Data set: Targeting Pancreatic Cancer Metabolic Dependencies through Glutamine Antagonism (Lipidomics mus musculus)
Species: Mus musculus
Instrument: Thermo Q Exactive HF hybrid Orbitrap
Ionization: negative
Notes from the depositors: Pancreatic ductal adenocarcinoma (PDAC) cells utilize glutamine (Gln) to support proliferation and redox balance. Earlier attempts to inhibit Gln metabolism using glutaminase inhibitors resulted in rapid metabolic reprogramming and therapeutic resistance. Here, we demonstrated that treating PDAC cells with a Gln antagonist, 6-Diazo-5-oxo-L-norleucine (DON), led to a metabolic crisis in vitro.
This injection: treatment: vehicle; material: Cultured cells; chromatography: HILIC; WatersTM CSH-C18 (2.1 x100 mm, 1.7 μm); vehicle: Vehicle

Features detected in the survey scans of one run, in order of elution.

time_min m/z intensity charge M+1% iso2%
2.36 378.242 5.8e4 - - -
2.36 436.344 4.4e4 1 29 5
2.40 583.327 1.9e4 1 28 -
2.40 387.234 1.5e4 1 33 -
2.56 481.300 1.6e4 - - -
2.58 358.995 5.7e4 - - -
2.58 424.286 2.5e4 - - -
2.58 420.966 1.1e4 3 124 -
2.60 762.568 3.7e4 1 47 -
2.60 433.336 2.8e4 - - -
2.60 480.370 2.8e4 - - -
2.60 483.344 2.7e4 - - -
2.60 429.289 2.6e4 - - -
2.60 505.375 2.6e4 - - -
2.60 469.328 2.4e4 - - -
2.60 578.275 2.2e4 - - -
2.60 491.280 1.7e4 - - -
2.60 412.967 1.6e4 - - -
2.60 393.286 1.5e4 - - -
2.60 373.045 1.4e4 - - -
2.60 377.158 1.3e4 - - -
2.60 430.292 1.3e4 - - -
2.60 409.245 1.1e4 - - -
2.60 367.151 1.1e4 - - -
2.60 460.245 1.0e4 - - -
2.60 479.265 1.0e4 - - -
2.60 963.665 8.8e3 - - -
2.60 365.233 6.7e3 - - -
2.62 466.354 6.2e4 1 27 -
2.62 813.673 5.3e4 1 43 -
2.62 654.511 4.4e4 1 37 -
2.62 827.689 3.3e4 1 69 -
2.62 465.063 3.2e4 - - -
2.62 776.584 3.0e4 1 62 -
2.62 460.354 2.9e4 - - -
2.62 799.658 2.6e4 - - -
2.62 449.313 2.5e4 - - -
2.62 841.705 2.4e4 - - -
2.62 668.527 2.4e4 - - -
2.62 474.289 2.2e4 - - -
2.62 451.190 2.1e4 3 95 -
2.62 419.320 2.1e4 - - -
2.62 449.361 1.7e4 - - -
2.62 402.270 1.7e4 - - -
2.62 739.444 1.7e4 1 67 -
2.62 435.275 1.7e4 - - -
2.62 438.323 1.5e4 - - -
2.62 887.617 1.5e4 - - -
2.62 488.315 1.4e4 - - -
2.62 632.563 1.4e4 - - -
2.62 474.299 1.4e4 - - -
2.62 586.334 1.3e4 - - -
2.62 395.259 1.3e4 - - -
2.62 564.259 1.2e4 - - -
2.62 435.392 1.1e4 - - -
2.62 481.278 1.0e4 - - -
2.62 464.009 9.5e3 - - -
2.62 351.084 9.5e3 - - -
2.62 466.115 8.7e3 - - -
2.62 374.014 7.2e3 - - -
2.62 387.026 7.2e3 - - -
2.64 452.338 5.6e4 1 21 47
2.64 491.359 3.3e4 1 28 -
2.64 426.982 3.0e4 3 103 -
2.64 508.364 1.9e4 - - -
2.64 488.305 1.9e4 - - -
2.64 379.245 1.7e4 - - -
2.64 358.151 1.6e4 - - -
2.64 391.174 1.5e4 - - -
2.64 371.066 1.3e4 - - -
2.64 467.313 1.2e4 - - -
2.64 977.680 1.2e4 - - -
2.64 498.359 1.2e4 - - -
2.64 521.276 1.2e4 - - -
2.64 352.213 1.1e4 - - -
2.64 431.286 9.5e3 - - -
2.66 477.345 2.8e4 - - -
2.66 463.328 2.6e4 - - -
2.66 404.267 1.6e4 - - -
2.66 447.064 1.1e4 - - -
2.66 592.291 1.1e4 - - -
2.66 381.009 7.8e3 - - -
2.66 480.955 6.7e3 - - -
2.69 580.362 5.0e4 - - -
2.69 479.284 3.0e4 - - -
2.69 480.310 1.4e4 - - -
2.69 553.295 1.2e4 - - -
2.69 393.295 1.1e4 - - -
2.71 540.331 4.4e4 1 34 -
2.71 622.335 1.1e4 - - -
2.71 636.350 7.6e3 - - -
2.71 557.321 6.9e3 - - -
2.73 524.300 1.3e4 1 22 -
2.75 553.876 2.0e4 - - -
2.79 358.239 7.4e3 - - -
2.82 573.391 5.2e4 1 29 -
2.82 655.395 1.8e4 1 34 -
2.82 737.399 7.6e3 - - -
2.84 566.347 1.6e4 1 30 -
2.84 452.279 1.4e4 1 19 -
2.84 513.370 1.3e4 1 28 -
2.84 586.401 1.0e4 - - -
2.84 669.411 9.9e3 1 36 -
2.84 590.382 7.4e3 - - -
2.86 401.087 6.6e4 1 10 11
2.86 461.108 1.4e4 - - -
2.86 447.093 9.7e3 - - -
2.95 461.292 1.3e4 1 28 -
2.95 485.339 6.5e3 - - -
2.97 355.228 5.1e4 1 21 -
2.97 444.204 2.8e4 1 35 13
2.97 478.295 2.6e4 1 26 -
3.01 538.352 1.2e4 1 32 -
3.06 381.205 2.2e4 1 24 -
3.06 384.180 2.0e4 1 21 -
3.06 367.190 2.0e4 1 25 -
3.06 387.276 8.7e3 1 27 -
3.06 357.161 8.2e3 - - -
3.06 449.193 7.6e3 1 21 -
3.10 695.314 2.3e4 1 40 10
3.10 446.386 1.2e4 1 20 -
3.10 698.288 7.2e3 1 47 -
3.12 526.352 2.4e4 1 29 -
3.12 466.331 1.0e4 1 27 -
3.12 608.356 8.5e3 1 27 -
3.15 437.292 6.2e4 1 27 5
3.15 553.876 2.1e4 1 14 -
3.15 413.247 2.1e4 1 25 25
3.15 423.276 1.9e4 1 31 -
3.15 539.860 1.1e4 - - -
3.15 478.391 9.9e3 1 40 -
3.19 436.284 4.2e4 - - -
3.23 463.307 1.1e4 1 27 -
3.25 566.384 4.6e4 1 31 -
3.25 552.368 1.3e4 1 31 -
3.28 435.291 2.0e4 1 30 -
3.28 413.291 9.5e3 1 34 -
3.28 539.860 8.0e3 - - -
3.30 520.303 9.6e3 - - -
3.32 462.300 1.5e4 - - -
3.34 421.318 6.8e3 1 36 -
3.38 387.027 3.8e4 - - -
3.38 364.952 1.5e4 1 29 -
3.38 463.013 1.3e4 - - -
3.38 537.018 1.3e4 - - -
3.38 381.010 1.2e4 - - -
3.38 362.982 1.1e4 - - -
3.38 472.004 1.1e4 - - -
3.38 390.001 9.6e3 - - -
3.38 446.955 9.6e3 - - -
3.38 546.319 7.6e3 - - -
3.38 457.989 6.6e3 - - -
3.43 464.315 5.8e4 1 27 -
3.43 504.204 2.6e4 1 31 -
3.43 463.290 9.9e3 - - -
3.45 553.876 2.9e4 - - -
3.45 491.296 1.2e4 1 30 -
3.45 357.223 1.1e4 - - -
3.45 472.241 6.8e3 - - -
3.45 443.296 6.5e3 - - -
3.47 508.986 1.6e4 1 17 -
3.47 358.151 1.1e4 - - -
3.47 739.444 9.5e3 1 47 -
3.47 447.064 9.1e3 - - -
3.47 375.985 8.9e3 - - -
3.47 394.148 8.8e3 1 34 -
3.47 698.912 8.0e3 - - -
3.47 614.366 7.9e3 - - -
3.47 502.321 6.7e3 - - -
3.49 454.346 5.5e4 1 32 34
3.49 505.376 5.4e4 - - -
3.49 440.330 5.2e4 1 30 30
3.49 467.349 4.8e4 1 25 -
3.49 481.365 3.6e4 1 39 -
3.49 491.360 2.8e4 1 22 -
3.49 440.998 2.8e4 3 56 -
3.49 457.321 2.5e4 1 31 37
3.49 449.313 2.1e4 1 18 -
3.49 606.306 1.5e4 1 28 -
3.49 409.245 1.2e4 - - -
3.49 674.610 1.2e4 1 56 -
3.49 587.508 1.1e4 1 50 -
3.49 581.327 1.1e4 - - -
3.49 420.966 1.1e4 3 68 -
3.49 352.213 1.1e4 1 28 -
3.49 660.594 1.1e4 - - -
3.49 373.045 1.0e4 1 34 -
3.49 430.301 9.8e3 - - -
3.49 440.284 9.6e3 - - -
3.49 516.336 8.8e3 - - -
3.49 395.125 8.4e3 - - -
3.49 393.295 8.4e3 - - -
3.49 493.052 8.3e3 - - -
3.49 576.974 8.0e3 - - -
3.49 519.311 7.6e3 - - -
3.49 883.752 7.3e3 - - -
3.49 477.392 7.1e3 - - -
3.49 393.172 6.9e3 - - -
3.51 393.286 1.4e4 1 19 -
3.51 419.320 1.4e4 1 21 -
